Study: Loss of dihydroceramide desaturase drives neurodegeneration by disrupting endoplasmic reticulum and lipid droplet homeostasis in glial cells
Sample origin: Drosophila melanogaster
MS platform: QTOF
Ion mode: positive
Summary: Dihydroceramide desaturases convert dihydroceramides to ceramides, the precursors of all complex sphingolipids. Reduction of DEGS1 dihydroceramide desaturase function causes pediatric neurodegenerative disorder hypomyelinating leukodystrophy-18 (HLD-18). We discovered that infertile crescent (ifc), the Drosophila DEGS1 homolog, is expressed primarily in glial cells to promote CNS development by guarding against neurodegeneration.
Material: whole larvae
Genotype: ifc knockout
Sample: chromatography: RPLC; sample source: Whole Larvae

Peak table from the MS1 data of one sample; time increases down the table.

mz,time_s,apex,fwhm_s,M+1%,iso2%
247.153,100,1.7e3,5,-,-
131.109,100,1.5e3,8,-,-
336.230,100,1.5e3,19,-,-
174.160,100,3.5e3,26,-,-
353.144,100,3.4e3,4,28,-
211.173,100,1.4e3,6,-,-
172.095,101,2.9e3,9,-,-
388.304,101,2.6e3,5,-,-
232.140,101,7.2e3,22,18,-
218.135,101,4.0e3,11,-,-
285.111,101,1.8e3,3,-,-
266.194,101,1.5e3,3,-,-
232.164,102,6.3e3,19,-,-
249.169,102,5.1e3,3,17,-
299.143,102,2.2e3,4,-,-
143.117,102,2.1e3,29,-,-
271.151,102,5.7e3,4,22,-
441.189,102,3.2e3,32,-,-
317.193,102,2.9e3,5,25,-
295.211,102,2.8e3,6,-,-
106.086,102,1.7e3,17,-,-
333.168,102,1.6e3,5,-,-
302.232,103,2.6e3,4,-,-
242.284,103,2.3e3,3,-,-
401.122,103,2.1e3,4,-,-
148.096,103,2.0e3,15,-,-
1149.119,103,1.4e3,4,-,-
173.081,103,7.6e3,3,-,-
255.063,103,6.1e3,3,-,-
155.071,103,2.8e3,3,-,-
385.150,103,2.2e3,3,-,-
173.138,103,1.6e3,8,-,-
119.089,103,1.4e3,11,-,-
113.083,103,1.3e3,4,-,-
759.382,104,5.8e3,5,44,17
239.113,104,4.0e3,14,-,-
125.106,104,2.6e3,28,-,-
88.086,104,1.9e3,20,-,-
308.203,104,1.6e3,4,-,-
570.343,104,1.4e3,4,-,-
